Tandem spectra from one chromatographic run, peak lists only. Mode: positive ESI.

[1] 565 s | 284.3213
dominant (above 70% of base peak): m/z 219.891 219.903 233.903 243.884 244.127 251.906 261.890 262.890 279.906
major (30-70%): m/z 229.187

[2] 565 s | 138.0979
dominant (above 70% of base peak): m/z 138.066
major (30-70%): m/z 137.065 137.112 138.097

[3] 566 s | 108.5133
dominant (above 70% of base peak): m/z 92.049 100.511

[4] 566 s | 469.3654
dominant (above 70% of base peak): m/z 287.173 301.905
major (30-70%): m/z 135.013 142.166 192.030 218.933 219.887 222.040 236.051 278.144 287.208 299.123 304.873 451.902

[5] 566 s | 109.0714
dominant (above 70% of base peak): m/z 109.075
minor (10-30%): m/z 99.514 105.996

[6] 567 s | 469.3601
dominant (above 70% of base peak): m/z 110.104 302.973 304.838 345.104
major (30-70%): m/z 104.966 163.904 284.813 294.909 356.829 400.853 437.329 467.362

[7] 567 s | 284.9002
dominant (above 70% of base peak): m/z 216.876 251.129 256.885 261.892
major (30-70%): m/z 100.957 216.928 229.085 238.878 262.895
minor (10-30%): m/z 126.967

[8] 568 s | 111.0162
dominant (above 70% of base peak): m/z 108.898

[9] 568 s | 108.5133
dominant (above 70% of base peak): m/z 108.054

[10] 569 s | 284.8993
dominant (above 70% of base peak): m/z 216.922 234.901 263.895
major (30-70%): m/z 155.944 283.277
minor (10-30%): m/z 169.063 171.827 241.205 283.221

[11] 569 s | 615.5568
dominant (above 70% of base peak): m/z 233.181 235.031 251.181 257.235 273.090 279.038 573.985 613.065
major (30-70%): m/z 144.073 190.904 255.047 296.869 346.831 417.134

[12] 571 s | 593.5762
dominant (above 70% of base peak): m/z 310.308
major (30-70%): m/z 311.310
minor (10-30%): m/z 190.913 309.333 327.333 379.948
trace (below 10%): m/z 184.086 208.904 254.821 257.055 328.344 356.834 402.744 592.035

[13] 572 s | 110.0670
dominant (above 70% of base peak): m/z 110.071
major (30-70%): m/z 97.010

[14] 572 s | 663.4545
dominant (above 70% of base peak): m/z 99.083 369.003 388.808 466.246 497.385 644.995 661.364
major (30-70%): m/z 233.119 356.814 383.139 439.197 454.726 494.794 661.227

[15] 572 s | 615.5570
dominant (above 70% of base peak): m/z 283.260 383.260 505.335
major (30-70%): m/z 210.050 278.981 279.011 290.898 322.866 385.213 400.810 434.281 456.825 577.383 601.485

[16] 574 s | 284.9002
dominant (above 70% of base peak): m/z 186.100 215.893 216.916 261.980 264.138 265.880 278.918 279.898
major (30-70%): m/z 235.900 237.998 243.872 244.991 253.900 266.968

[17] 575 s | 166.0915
dominant (above 70% of base peak): m/z 125.083 126.105 148.053 149.070

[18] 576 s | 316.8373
dominant (above 70% of base peak): m/z 95.086 225.081 280.239 292.004
major (30-70%): m/z 197.910 202.965
minor (10-30%): m/z 315.171

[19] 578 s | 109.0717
dominant (above 70% of base peak): m/z 109.075

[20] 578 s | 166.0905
dominant (above 70% of base peak): m/z 125.083 138.129

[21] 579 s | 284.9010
dominant (above 70% of base peak): m/z 216.923 279.903
major (30-70%): m/z 80.950 230.863 239.174 241.049 283.124
minor (10-30%): m/z 132.981 153.813 261.900

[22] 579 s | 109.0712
dominant (above 70% of base peak): m/z 109.075
major (30-70%): m/z 92.062 98.512

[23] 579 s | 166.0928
dominant (above 70% of base peak): m/z 166.096
major (30-70%): m/z 124.088
minor (10-30%): m/z 123.087 125.086 138.084 148.081 149.021

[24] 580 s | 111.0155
dominant (above 70% of base peak): m/z 97.009 98.009
major (30-70%): m/z 93.044

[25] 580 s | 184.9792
dominant (above 70% of base peak): m/z 132.966 161.966 179.980
major (30-70%): m/z 98.962 115.964 133.975
minor (10-30%): m/z 134.978 163.992 180.979
trace (below 10%): m/z 115.989

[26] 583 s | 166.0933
dominant (above 70% of base peak): m/z 125.093
major (30-70%): m/z 125.070

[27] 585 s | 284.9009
dominant (above 70% of base peak): m/z 124.120 175.032 216.923
major (30-70%): m/z 228.895 240.909

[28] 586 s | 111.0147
dominant (above 70% of base peak): m/z 100.083

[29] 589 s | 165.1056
dominant (above 70% of base peak): m/z 124.087
major (30-70%): m/z 125.081

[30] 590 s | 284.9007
dominant (above 70% of base peak): m/z 80.945
major (30-70%): m/z 80.976 148.935 216.924 220.879 239.149 240.833 243.884 261.031
minor (10-30%): m/z 218.918 281.917

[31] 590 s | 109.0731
dominant (above 70% of base peak): m/z 109.073
minor (10-30%): m/z 109.110

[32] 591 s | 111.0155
dominant (above 70% of base peak): m/z 99.513

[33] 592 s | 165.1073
dominant (above 70% of base peak): m/z 124.086
major (30-70%): m/z 122.074

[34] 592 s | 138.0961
dominant (above 70% of base peak): m/z 138.100
minor (10-30%): m/z 80.948

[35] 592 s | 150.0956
dominant (above 70% of base peak): m/z 109.072 110.081

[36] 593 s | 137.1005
dominant (above 70% of base peak): m/z 94.061
major (30-70%): m/z 109.072

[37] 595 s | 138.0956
dominant (above 70% of base peak): m/z 80.944 111.086

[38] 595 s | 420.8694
dominant (above 70% of base peak): m/z 216.922
major (30-70%): m/z 226.950
minor (10-30%): m/z 218.940 240.913 242.847 284.915 294.950 295.091 350.883 352.806 352.902 371.231
trace (below 10%): m/z 234.865 302.281

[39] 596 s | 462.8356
dominant (above 70% of base peak): m/z 226.949
minor (10-30%): m/z 90.983 134.998 190.902 227.949 258.930 260.988 278.902 294.934 326.926 333.203 416.899 418.889 443.822

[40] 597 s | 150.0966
dominant (above 70% of base peak): m/z 133.073
major (30-70%): m/z 90.974

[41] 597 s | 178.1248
dominant (above 70% of base peak): m/z 96.077 137.108 149.085
major (30-70%): m/z 114.945 137.070 159.092 162.100 163.086

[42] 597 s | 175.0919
dominant (above 70% of base peak): m/z 175.095
minor (10-30%): m/z 158.974 160.102
trace (below 10%): m/z 102.856

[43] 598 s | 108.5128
dominant (above 70% of base peak): m/z 98.010
major (30-70%): m/z 89.006 90.947 98.037 100.013
minor (10-30%): m/z 88.021 88.954 91.062 91.938 96.007 97.009
trace (below 10%): m/z 99.118 103.946

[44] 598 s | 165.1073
dominant (above 70% of base peak): m/z 118.965 134.963
major (30-70%): m/z 108.058 135.962 137.965 147.093 147.989 162.008
minor (10-30%): m/z 102.950 116.950 136.961 141.958 145.952 149.083

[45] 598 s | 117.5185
dominant (above 70% of base peak): m/z 100.025 115.966 115.986
major (30-70%): m/z 114.954

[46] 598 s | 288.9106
dominant (above 70% of base peak): m/z 230.900 266.909
major (30-70%): m/z 174.899 226.920 248.900 250.932 265.912 270.906 286.918 288.915
minor (10-30%): m/z 114.959 158.927 272.936 283.921

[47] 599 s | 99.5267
dominant (above 70% of base peak): m/z 88.022
major (30-70%): m/z 87.004 97.008 97.027
minor (10-30%): m/z 79.017 96.009
trace (below 10%): m/z 80.990 82.020 89.021 92.014 98.004

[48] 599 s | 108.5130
dominant (above 70% of base peak): m/z 98.013
major (30-70%): m/z 89.964 90.945 96.010
minor (10-30%): m/z 87.004 88.000 91.012 95.030 96.052 97.941 100.035

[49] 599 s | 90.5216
dominant (above 70% of base peak): m/z 79.017 88.022
minor (10-30%): m/z 87.007

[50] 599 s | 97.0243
dominant (above 70% of base peak): m/z 87.003
major (30-70%): m/z 78.999 89.003 90.947 97.024

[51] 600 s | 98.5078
dominant (above 70% of base peak): m/z 87.003
major (30-70%): m/z 88.022 96.008
minor (10-30%): m/z 79.016
trace (below 10%): m/z 77.997 89.009

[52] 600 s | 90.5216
dominant (above 70% of base peak): m/z 88.022
minor (10-30%): m/z 79.016 88.001
trace (below 10%): m/z 88.089

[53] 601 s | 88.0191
dominant (above 70% of base peak): m/z 79.018 88.020
trace (below 10%): m/z 80.107

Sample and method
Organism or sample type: Homo sapiens
MS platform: maXis
Study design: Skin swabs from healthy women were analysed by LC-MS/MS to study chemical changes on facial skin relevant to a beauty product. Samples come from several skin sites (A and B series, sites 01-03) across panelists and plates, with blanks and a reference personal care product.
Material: facial skin swab
Clinical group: healthy
Extract: ethanol-water 1:1
Method: C18 reverse phase, ESI positive, maXis
Dataset: Shiseido skin samples
